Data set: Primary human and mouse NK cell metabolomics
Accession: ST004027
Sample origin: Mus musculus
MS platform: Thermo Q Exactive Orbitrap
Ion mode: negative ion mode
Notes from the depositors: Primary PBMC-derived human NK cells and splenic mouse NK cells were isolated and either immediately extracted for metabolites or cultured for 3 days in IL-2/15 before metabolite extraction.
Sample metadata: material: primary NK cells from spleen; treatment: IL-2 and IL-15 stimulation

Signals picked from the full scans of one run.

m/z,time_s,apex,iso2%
181.087,51,1.0e4,-
93.000,51,1.0e4,-
239.112,53,1.8e4,-
261.149,53,1.7e4,-
215.165,53,1.7e4,-
179.071,53,1.7e4,-
115.003,53,1.4e4,-
133.086,53,1.2e4,-
334.166,53,1.1e4,-
179.979,53,1.0e4,-
101.056,55,2.4e4,-
182.931,55,1.6e4,-
236.105,55,1.4e4,-
361.186,55,1.4e4,-
221.154,55,1.3e4,-
92.021,55,1.2e4,-
184.982,55,1.2e4,-
191.071,55,1.1e4,-
166.064,57,1.6e4,-
111.044,57,1.3e4,-
299.113,57,1.3e4,-
153.065,57,1.2e4,-
125.096,57,1.2e4,-
99.044,60,1.9e4,-
675.246,60,1.6e4,-
330.291,60,9.6e3,-
167.053,62,3.6e4,-
99.033,62,2.1e4,-
343.176,62,1.6e4,-
149.060,62,1.6e4,-
345.155,62,1.3e4,-
180.102,62,1.2e4,-
214.071,62,1.2e4,-
114.935,64,2.6e4,-
185.111,64,1.8e4,-
113.023,64,1.7e4,-
191.107,64,1.3e4,-
166.048,67,3.1e4,-
270.101,67,2.4e4,-
260.122,67,1.5e4,-
166.112,67,1.4e4,-
255.087,67,1.2e4,-
363.166,67,9.6e3,-
99.008,69,4.8e4,-
396.169,69,1.5e4,-
161.045,69,1.4e4,-
205.159,69,1.1e4,-
183.030,71,4.4e4,-
653.047,71,2.4e4,-
271.191,71,1.5e4,-
313.129,71,1.4e4,-
318.164,71,1.4e4,-
199.006,71,1.1e4,-
256.066,71,1.0e4,-
184.952,74,4.5e4,-
166.046,74,4.2e4,-
182.936,74,1.7e4,-
461.159,74,1.4e4,-
684.047,74,1.1e4,-
90.027,74,1.0e4,-
182.898,76,3.4e4,-
186.997,76,1.7e4,-
253.144,76,1.6e4,-
402.192,76,1.2e4,-
182.926,76,9.5e3,-
355.098,78,1.9e4,-
513.024,78,1.6e4,-
402.170,78,1.6e4,-
122.032,78,1.5e4,-
183.003,78,1.5e4,-
492.871,78,1.5e4,-
186.113,78,1.1e4,-
122.024,78,1.0e4,-
184.969,80,4.2e4,-
450.021,80,1.9e4,-
155.996,80,1.8e4,-
287.150,80,1.7e4,-
396.133,80,1.6e4,-
179.071,80,1.6e4,-
317.124,80,1.6e4,-
153.091,80,1.4e4,-
209.092,80,1.3e4,-
470.008,80,1.3e4,-
391.197,80,1.2e4,-
182.999,80,1.2e4,-
314.140,83,1.7e4,-
289.165,83,1.6e4,-
95.024,83,1.6e4,-
199.019,83,1.5e4,-
410.042,83,1.4e4,-
317.197,83,1.4e4,-
166.957,83,1.3e4,-
527.132,83,1.2e4,-
158.053,83,1.1e4,-
135.970,83,9.4e3,-
102.055,85,2.0e4,-
166.063,85,1.5e4,-
131.915,85,1.3e4,-
303.181,85,1.1e4,-
257.176,85,9.5e3,-
